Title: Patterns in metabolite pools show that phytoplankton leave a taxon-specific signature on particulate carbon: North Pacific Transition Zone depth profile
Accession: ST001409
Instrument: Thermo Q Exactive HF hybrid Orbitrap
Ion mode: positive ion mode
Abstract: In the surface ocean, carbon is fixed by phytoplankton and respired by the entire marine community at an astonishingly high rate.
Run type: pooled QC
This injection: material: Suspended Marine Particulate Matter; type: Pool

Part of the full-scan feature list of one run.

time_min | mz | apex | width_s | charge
3.54 | 201.113 | 2.9e4 | 16 | -
3.57 | 304.176 | 4.0e4 | 40 | -
3.57 | 133.076 | 3.6e4 | 33 | -
3.57 | 192.139 | 3.6e4 | 8 | -
3.58 | 127.062 | 8.6e4 | 157 | -
3.58 | 174.103 | 4.1e4 | 157 | -
3.58 | 161.096 | 3.8e4 | 89 | -
3.58 | 180.088 | 3.4e4 | 6 | -
3.58 | 316.285 | 3.4e4 | 22 | -
3.58 | 240.171 | 3.3e4 | 17 | -
3.58 | 288.144 | 3.2e4 | 10 | -
3.60 | 173.100 | 9.9e4 | 14 | -
3.60 | 196.145 | 4.0e4 | 153 | -
3.60 | 107.050 | 3.9e4 | 75 | -
3.60 | 353.353 | 3.1e4 | 16 | -
3.61 | 136.062 | 1.8e5 | 22 | -
3.61 | 165.139 | 3.0e4 | 6 | -
3.63 | 116.071 | 1.6e5 | 23 | -
3.63 | 170.129 | 3.3e4 | 15 | -
3.66 | 105.045 | 4.3e4 | 165 | -
3.66 | 271.137 | 3.5e4 | 22 | -
3.66 | 262.144 | 3.2e4 | 20 | -
3.67 | 152.068 | 3.9e4 | 6 | -
3.67 | 220.108 | 3.2e4 | 10 | -
3.67 | 135.092 | 3.1e4 | 45 | -
3.67 | 484.058 | 3.1e4 | 28 | -
3.67 | 227.545 | 3.1e4 | 8 | -
3.67 | 112.059 | 3.1e4 | 9 | -
3.69 | 189.095 | 5.8e4 | 9 | -
3.69 | 150.055 | 5.1e4 | 7 | -
3.69 | 246.037 | 4.3e4 | 23 | -
3.69 | 267.134 | 3.2e4 | 9 | -
3.70 | 281.150 | 5.1e4 | 36 | -
3.70 | 686.690 | 4.7e4 | 34 | -
3.70 | 717.127 | 3.2e4 | 8 | -
3.70 | 388.197 | 3.1e4 | 23 | -
3.70 | 180.045 | 3.0e4 | 51 | -
3.72 | 125.079 | 1.7e5 | 8 | -
3.72 | 97.084 | 1.2e5 | 8 | -
3.72 | 170.078 | 6.5e4 | 8 | -
3.72 | 168.066 | 6.4e4 | 7 | -
3.72 | 172.081 | 3.8e4 | 6 | -
3.72 | 634.271 | 3.7e4 | 14 | -
3.72 | 178.986 | 3.7e4 | 20 | -
3.72 | 226.180 | 3.0e4 | 19 | -
3.73 | 233.150 | 6.9e4 | 21 | -
3.73 | 170.129 | 3.9e4 | 39 | -
3.73 | 121.076 | 3.4e4 | 16 | -
3.73 | 272.150 | 3.2e4 | 38 | -
3.75 | 274.274 | 3.8e4 | 56 | -
3.76 | 223.977 | 1.1e5 | 292 | -
3.76 | 229.155 | 7.4e4 | 27 | -
3.76 | 122.043 | 4.3e4 | 22 | -
3.76 | 264.160 | 3.3e4 | 9 | -
3.76 | 162.066 | 3.0e4 | 5 | -
3.78 | 316.285 | 4.1e4 | 44 | -
3.80 | 106.066 | 3.3e4 | 12 | -
3.80 | 101.060 | 3.2e4 | 16 | -
3.80 | 184.108 | 3.0e4 | 17 | -
3.81 | 93.045 | 7.8e4 | 33 | -
3.84 | 315.301 | 1.5e5 | 17 | -
3.84 | 229.191 | 3.8e4 | 22 | -
3.84 | 177.077 | 3.4e4 | 63 | -
3.86 | 331.201 | 4.5e4 | 143 | -
3.87 | 136.076 | 4.1e4 | 117 | -
3.87 | 211.300 | 3.4e4 | 36 | -
3.87 | 182.165 | 3.4e4 | 56 | -
3.87 | 212.895 | 3.2e4 | 18 | -
3.87 | 145.097 | 3.1e4 | 30 | -
3.89 | 193.144 | 3.8e4 | 99 | -
3.89 | 183.113 | 3.6e4 | 52 | -
3.89 | 366.211 | 3.3e4 | 13 | -
3.89 | 280.170 | 3.2e4 | 27 | -
3.89 | 301.176 | 3.1e4 | 9 | -
3.90 | 206.068 | 5.6e4 | 22 | -
3.90 | 149.060 | 4.9e4 | 131 | -
3.90 | 204.113 | 4.5e4 | 179 | -
3.90 | 97.065 | 4.0e4 | 33 | -
3.92 | 634.271 | 3.2e4 | 19 | -
3.93 | 181.127 | 2.0e5 | 15 | -
3.93 | 240.171 | 3.4e4 | 32 | -
3.95 | 177.102 | 3.6e4 | 22 | -
3.96 | 150.078 | 5.1e4 | 17 | -
3.98 | 164.101 | 7.0e4 | 17 | -
3.98 | 288.144 | 3.9e4 | 56 | -
3.99 | 219.124 | 3.7e4 | 66 | -
3.99 | 113.084 | 3.6e4 | 28 | -
3.99 | 296.161 | 3.4e4 | 15 | -
3.99 | 184.108 | 3.2e4 | 13 | -
3.99 | 154.061 | 3.0e4 | 25 | -
4.01 | 552.209 | 3.2e4 | 11 | -
4.02 | 117.103 | 6.7e4 | 13 | -
4.02 | 188.128 | 6.3e4 | 32 | -
4.02 | 147.055 | 3.0e4 | 11 | -
4.06 | 112.051 | 1.7e5 | 41 | -
4.07 | 313.044 | 4.0e4 | 93 | -
4.07 | 166.975 | 3.5e4 | 109 | -
4.07 | 140.054 | 3.2e4 | 9 | -
4.09 | 184.064 | 5.0e4 | 12 | -
4.12 | 105.074 | 5.8e4 | 16 | -
4.12 | 124.112 | 4.7e4 | 112 | -
4.12 | 354.051 | 4.0e4 | 19 | -
4.13 | 189.123 | 1.0e5 | 54 | -
4.16 | 178.098 | 7.5e4 | 175 | -
4.16 | 204.124 | 4.4e4 | 143 | -
4.16 | 126.086 | 4.0e4 | 97 | -
4.16 | 209.103 | 3.1e4 | 44 | -
4.18 | 302.139 | 3.5e4 | 39 | -
4.18 | 172.153 | 3.3e4 | 10 | -
4.18 | 366.211 | 3.0e4 | 10 | -
4.18 | 160.087 | 3.0e4 | 14 | -
4.21 | 115.087 | 1.5e5 | 13 | -
4.21 | 85.040 | 9.4e4 | 15 | -
4.21 | 187.097 | 3.7e4 | 78 | -
4.21 | 283.166 | 3.5e4 | 33 | -
4.21 | 484.058 | 3.3e4 | 17 | -
4.21 | 161.082 | 3.0e4 | 15 | -
4.22 | 262.144 | 3.3e4 | 16 | -
4.24 | 105.034 | 3.1e4 | 14 | -
4.25 | 686.690 | 3.3e4 | 17 | -
4.25 | 299.161 | 3.1e4 | 42 | -
4.27 | 101.060 | 3.0e4 | 29 | -
4.30 | 164.071 | 4.0e4 | 25 | -
4.32 | 190.050 | 4.7e4 | 139 | -
4.32 | 97.065 | 3.1e4 | 6 | -
4.33 | 149.931 | 5.9e4 | 51 | -
4.33 | 421.233 | 3.8e4 | 61 | -
4.33 | 100.051 | 3.0e4 | 10 | -
4.35 | 148.039 | 4.0e4 | 47 | -
4.35 | 616.223 | 3.6e4 | 19 | -
4.35 | 122.060 | 3.5e4 | 52 | -
4.35 | 210.124 | 3.2e4 | 24 | -
4.36 | 209.129 | 3.5e4 | 66 | -
4.36 | 275.143 | 3.4e4 | 39 | -
4.38 | 120.102 | 7.6e4 | 9 | -
4.39 | 189.961 | 3.6e4 | 86 | -
4.39 | 366.211 | 3.1e4 | 11 | -
4.41 | 106.053 | 4.5e4 | 66 | -
4.41 | 112.062 | 4.4e4 | 15 | -
4.41 | 127.123 | 4.3e4 | 15 | -
4.41 | 193.002 | 3.7e4 | 82 | -
4.41 | 98.080 | 3.3e4 | 27 | -
4.41 | 180.044 | 3.1e4 | 18 | -
4.42 | 399.912 | 1.9e5 | 100 | -
4.42 | 276.090 | 7.8e4 | 14 | -
4.42 | 195.124 | 6.6e4 | 64 | -
4.42 | 146.093 | 4.0e4 | 16 | -
4.42 | 191.961 | 3.5e4 | 58 | -
4.42 | 203.129 | 3.0e4 | 38 | -
4.42 | 156.113 | 3.0e4 | 8 | -
4.44 | 177.133 | 3.5e4 | 7 | -
4.44 | 201.113 | 3.1e4 | 32 | -
4.45 | 271.137 | 4.6e4 | 29 | -
4.48 | 150.091 | 3.5e4 | 65 | -
4.48 | 506.040 | 3.4e4 | 38 | -
4.48 | 212.895 | 3.4e4 | 27 | -
4.50 | 180.088 | 3.5e4 | 15 | -
4.50 | 194.104 | 3.1e4 | 19 | -
4.51 | 141.047 | 1.1e5 | 22 | -
4.51 | 219.134 | 7.1e4 | 59 | -
4.51 | 126.055 | 4.7e4 | 61 | -
4.51 | 152.071 | 4.0e4 | 140 | -
4.51 | 340.190 | 3.3e4 | 7 | -
4.53 | 484.177 | 1.5e5 | 21 | -
4.53 | 215.068 | 1.3e5 | 42 | -
4.53 | 202.108 | 8.0e4 | 25 | -
4.53 | 177.033 | 4.6e4 | 12 | -
4.53 | 332.186 | 4.3e4 | 102 | -
4.53 | 456.156 | 4.1e4 | 5 | -
4.53 | 328.202 | 3.8e4 | 25 | -
4.53 | 695.324 | 3.4e4 | 50 | -
4.53 | 112.059 | 3.0e4 | 9 | -
4.54 | 243.134 | 4.1e4 | 28 | -
4.54 | 456.885 | 3.0e4 | 22 | -
4.56 | 269.101 | 3.3e4 | 14 | -
4.61 | 232.154 | 8.0e4 | 31 | -
4.61 | 170.093 | 5.2e4 | 120 | -
4.61 | 289.122 | 3.5e4 | 43 | -
4.61 | 258.170 | 3.5e4 | 23 | -
4.61 | 165.139 | 3.4e4 | 14 | -
4.61 | 485.181 | 3.3e4 | 19 | -
4.61 | 222.124 | 3.3e4 | 6 | -
4.62 | 127.033 | 2.3e5 | 47 | -
4.62 | 216.060 | 8.3e4 | 32 | -
4.62 | 85.051 | 4.0e4 | 11 | -
4.62 | 177.077 | 4.0e4 | 42 | -
4.62 | 144.077 | 3.5e4 | 38 | -
4.62 | 147.055 | 3.4e4 | 47 | -
4.62 | 188.118 | 3.3e4 | 5 | -
4.62 | 107.050 | 3.2e4 | 37 | -
4.62 | 196.091 | 3.0e4 | 10 | -
4.62 | 167.101 | 3.0e4 | 8 | -
4.64 | 133.105 | 4.2e4 | 152 | -
4.64 | 283.166 | 3.3e4 | 16 | -
4.64 | 135.092 | 3.3e4 | 25 | -
4.64 | 240.123 | 3.3e4 | 27 | -
4.64 | 262.144 | 3.0e4 | 27 | -
4.68 | 191.961 | 3.7e4 | 21 | -
4.68 | 119.061 | 3.5e4 | 23 | -
4.68 | 154.086 | 3.3e4 | 37 | -
4.68 | 160.087 | 3.1e4 | 26 | -
4.70 | 213.196 | 4.5e4 | 27 | -
4.70 | 115.051 | 4.0e4 | 56 | -
4.74 | 297.181 | 7.8e4 | 22 | -
4.74 | 147.931 | 6.0e4 | 107 | -
4.74 | 108.056 | 4.5e4 | 71 | -
4.74 | 215.139 | 3.2e4 | 18 | -
4.77 | 222.149 | 4.0e4 | 97 | -
4.77 | 288.144 | 3.4e4 | 17 | -
4.77 | 209.103 | 3.2e4 | 19 | -
4.77 | 280.169 | 3.1e4 | 37 | -
4.77 | 240.171 | 2.9e4 | 19 | -
4.79 | 357.098 | 1.6e5 | 247 | -
4.79 | 347.150 | 1.6e5 | 16 | -
4.79 | 137.059 | 1.4e5 | 14 | -
4.79 | 285.030 | 6.3e4 | 80 | -
4.79 | 269.161 | 4.9e4 | 65 | -
4.79 | 182.081 | 4.1e4 | 19 | -
4.79 | 119.035 | 4.1e4 | 16 | -
4.79 | 150.085 | 3.8e4 | 21 | -
4.79 | 274.274 | 3.7e4 | 26 | -
4.79 | 258.109 | 3.4e4 | 16 | -
4.80 | 386.042 | 7.9e4 | 14 | -
4.80 | 686.690 | 3.8e4 | 47 | -
4.80 | 234.134 | 3.4e4 | 12 | -
4.80 | 209.129 | 3.3e4 | 21 | -
4.80 | 398.265 | 3.0e4 | 29 | -
4.83 | 456.156 | 4.7e4 | 29 | -
4.83 | 316.285 | 4.1e4 | 26 | -
4.83 | 162.066 | 3.2e4 | 21 | -
4.83 | 222.124 | 3.2e4 | 8 | -
4.83 | 299.161 | 3.0e4 | 22 | -
4.85 | 397.912 | 2.1e5 | 96 | -
4.85 | 120.081 | 5.3e4 | 28 | -
4.85 | 262.068 | 3.1e4 | 6 | -
4.88 | 169.109 | 3.8e4 | 39 | -
4.88 | 280.121 | 3.3e4 | 42 | -
4.90 | 314.145 | 6.7e4 | 22 | -
4.90 | 218.129 | 3.6e4 | 81 | -
4.90 | 197.129 | 3.4e4 | 73 | -
4.90 | 358.171 | 3.3e4 | 10 | -
4.90 | 140.071 | 3.3e4 | 42 | -
4.90 | 342.218 | 3.3e4 | 11 | -
4.90 | 330.264 | 3.0e4 | 6 | -
4.91 | 251.991 | 9.4e4 | 236 | -
4.91 | 198.080 | 7.4e4 | 16 | -
4.91 | 256.264 | 3.1e4 | 9 | -
4.93 | 206.129 | 3.9e4 | 42 | -
4.93 | 165.139 | 3.0e4 | 7 | -
4.94 | 173.092 | 3.0e4 | 8 | -
4.96 | 256.166 | 4.9e4 | 140 | -
4.99 | 121.076 | 3.8e4 | 30 | -
4.99 | 319.100 | 3.3e4 | 22 | -
4.99 | 147.092 | 3.3e4 | 35 | -
5.02 | 100.040 | 6.3e4 | 105 | -
5.02 | 394.189 | 4.2e4 | 99 | -
5.02 | 340.619 | 3.5e4 | 21 | -
5.02 | 717.128 | 3.2e4 | 10 | -
5.03 | 272.150 | 3.6e4 | 43 | -
5.05 | 213.094 | 1.3e5 | 11 | -
5.05 | 278.211 | 1.0e5 | 73 | -
5.05 | 166.117 | 3.7e4 | 33 | -
5.06 | 281.888 | 1.1e5 | 12 | -
5.06 | 187.004 | 1.0e5 | 89 | -
5.06 | 370.821 | 6.9e4 | 8 | -
5.06 | 353.353 | 3.7e4 | 13 | -
5.06 | 288.145 | 3.3e4 | 5 | -
5.08 | 368.822 | 9.4e4 | 10 | -
5.08 | 384.978 | 5.7e4 | 55 | -
5.08 | 166.109 | 4.4e4 | 40 | -
5.08 | 226.180 | 4.3e4 | 26 | -
5.08 | 100.059 | 4.3e4 | 87 | -
5.08 | 488.844 | 3.7e4 | 7 | -
5.08 | 243.134 | 3.6e4 | 26 | -
5.09 | 398.994 | 1.3e5 | 68 | -
5.09 | 354.940 | 1.2e5 | 30 | -
5.09 | 132.965 | 1.2e5 | 26 | -
5.09 | 151.012 | 8.4e4 | 40 | -
5.09 | 170.081 | 6.3e4 | 54 | -
5.09 | 366.823 | 6.0e4 | 10 | -
5.09 | 297.160 | 5.5e4 | 101 | -
5.09 | 356.938 | 5.5e4 | 46 | -
5.09 | 180.045 | 4.3e4 | 35 | -
5.09 | 242.284 | 3.1e4 | 10 | -
5.11 | 456.885 | 1.6e5 | 21 | -
5.11 | 281.821 | 1.6e5 | 12 | -
5.11 | 458.883 | 1.4e5 | 23 | -
5.11 | 210.087 | 1.2e5 | 265 | -
5.11 | 533.800 | 1.0e5 | 15 | -
5.11 | 315.043 | 9.7e4 | 21 | -
5.11 | 189.002 | 5.1e4 | 41 | -
5.11 | 341.919 | 5.0e4 | 8 | -
5.11 | 63.058 | 4.4e4 | 179 | -
5.11 | 251.985 | 3.6e4 | 10 | -
5.11 | 591.644 | 3.4e4 | 5 | -
5.12 | 145.979 | 1.9e5 | 30 | -
5.12 | 149.014 | 1.9e5 | 23 | -
5.12 | 196.885 | 1.2e5 | 14 | -
5.12 | 223.896 | 8.1e4 | 28 | -
5.12 | 339.921 | 7.9e4 | 51 | -
5.12 | 310.129 | 6.2e4 | 18 | -
5.12 | 73.077 | 4.9e4 | 149 | -
5.12 | 170.129 | 3.6e4 | 47 | -
5.12 | 150.091 | 3.3e4 | 12 | -
5.12 | 108.056 | 3.0e4 | 22 | -
5.12 | 167.101 | 2.9e4 | 19 | -
5.14 | 417.775 | 2.0e5 | 9 | -
5.14 | 105.954 | 1.9e5 | 34 | -
5.14 | 502.711 | 1.8e5 | 10 | -
5.14 | 234.912 | 1.8e5 | 17 | -
5.14 | 504.709 | 1.7e5 | 9 | -
5.14 | 280.264 | 9.2e4 | 151 | -
5.14 | 500.713 | 8.2e4 | 10 | -
5.14 | 147.978 | 8.1e4 | 23 | -
5.14 | 253.941 | 7.0e4 | 13 | -
5.14 | 506.708 | 6.2e4 | 10 | -
5.14 | 372.752 | 5.6e4 | 7 | -
5.14 | 255.939 | 5.4e4 | 17 | -
5.14 | 214.127 | 5.3e4 | 30 | -
5.14 | 460.881 | 4.5e4 | 14 | -
5.14 | 326.926 | 4.2e4 | 30 | -
5.14 | 399.763 | 3.9e4 | 6 | -
5.14 | 93.045 | 3.7e4 | 6 | -
5.14 | 301.028 | 3.3e4 | 9 | -
5.15 | 283.819 | 1.9e5 | 13 | -
5.15 | 310.830 | 1.7e5 | 12 | -
5.15 | 167.007 | 1.6e5 | 28 | -
5.15 | 236.910 | 1.5e5 | 19 | -
5.15 | 308.832 | 1.2e5 | 12 | -
5.15 | 446.865 | 1.1e5 | 20 | -
5.15 | 275.937 | 9.4e4 | 18 | -
5.15 | 285.817 | 9.3e4 | 11 | -
5.15 | 531.802 | 8.5e4 | 18 | -
5.15 | 239.944 | 7.8e4 | 24 | -
5.15 | 312.828 | 7.0e4 | 14 | -
5.15 | 535.798 | 5.4e4 | 14 | -
5.15 | 336.326 | 4.9e4 | 140 | -
5.15 | 317.042 | 4.9e4 | 16 | -
5.15 | 416.987 | 4.7e4 | 19 | -
5.17 | 211.913 | 4.5e4 | 7 | -
5.17 | 250.941 | 4.0e4 | 6 | -
5.17 | 549.813 | 3.8e4 | 11 | -
5.17 | 359.965 | 3.8e4 | 7 | -
5.17 | 158.998 | 3.5e4 | 7 | -
5.18 | 102.067 | 1.2e5 | 386 | -
5.18 | 547.815 | 1.0e5 | 17 | -
5.18 | 545.817 | 7.2e4 | 20 | -
5.18 | 152.047 | 6.1e4 | 73 | -
5.18 | 193.144 | 4.4e4 | 13 | -
5.18 | 283.165 | 4.3e4 | 22 | -
5.18 | 367.952 | 4.3e4 | 11 | -
5.18 | 261.160 | 4.0e4 | 79 | -
5.18 | 314.908 | 3.9e4 | 29 | -
5.18 | 164.093 | 3.9e4 | 111 | -
5.18 | 238.908 | 3.9e4 | 10 | -
5.18 | 354.051 | 3.1e4 | 4 | -
5.18 | 105.074 | 3.0e4 | 10 | -
5.20 | 213.094 | 1.4e5 | 39 | -
5.20 | 277.935 | 7.6e4 | 21 | -
5.20 | 152.949 | 5.5e4 | 19 | -
5.20 | 225.123 | 3.8e4 | 50 | -
5.20 | 199.049 | 3.6e4 | 9 | -
5.20 | 695.324 | 3.0e4 | 8 | -
5.21 | 313.176 | 1.5e5 | 401 | -
5.21 | 238.107 | 5.2e4 | 41 | -
5.21 | 174.103 | 4.2e4 | 18 | -
5.21 | 308.197 | 3.8e4 | 6 | -
5.23 | 114.128 | 8.9e4 | 88 | -
5.23 | 182.129 | 5.0e4 | 173 | -
5.23 | 373.962 | 4.9e4 | 45 | -
5.23 | 219.124 | 4.5e4 | 63 | -
5.23 | 394.189 | 4.2e4 | 13 | -
5.23 | 256.264 | 3.9e4 | 7 | -
5.23 | 302.139 | 3.8e4 | 5 | -
5.23 | 383.399 | 3.6e4 | 11 | -
5.23 | 196.097 | 3.3e4 | 8 | -
5.24 | 138.066 | 1.3e5 | 302 | -
5.24 | 260.161 | 7.5e4 | 70 | -
5.24 | 312.910 | 7.1e4 | 70 | -
5.24 | 595.059 | 4.0e4 | 9 | -
5.24 | 194.093 | 3.7e4 | 91 | -
5.24 | 111.075 | 3.5e4 | 10 | -
5.24 | 177.077 | 3.3e4 | 7 | -
5.26 | 170.048 | 1.0e5 | 31 | -
5.26 | 400.992 | 7.0e4 | 58 | -
5.26 | 279.159 | 5.5e4 | 75 | -
5.26 | 218.129 | 3.8e4 | 10 | -
5.26 | 806.146 | 3.3e4 | 7 | -
5.27 | 313.996 | 5.6e4 | 283 | -
5.27 | 240.123 | 3.7e4 | 10 | -
5.27 | 634.271 | 3.5e4 | 5 | -
5.27 | 184.108 | 3.5e4 | 9 | -
5.27 | 299.161 | 3.3e4 | 14 | -
5.29 | 158.081 | 4.8e4 | 65 | -
5.29 | 328.202 | 3.7e4 | 20 | -
5.29 | 234.134 | 3.4e4 | 13 | -
5.30 | 166.073 | 7.1e4 | 26 | -
5.30 | 339.264 | 4.1e4 | 9 | -
5.32 | 185.165 | 2.1e5 | 25 | -
5.32 | 370.234 | 7.5e4 | 287 | -
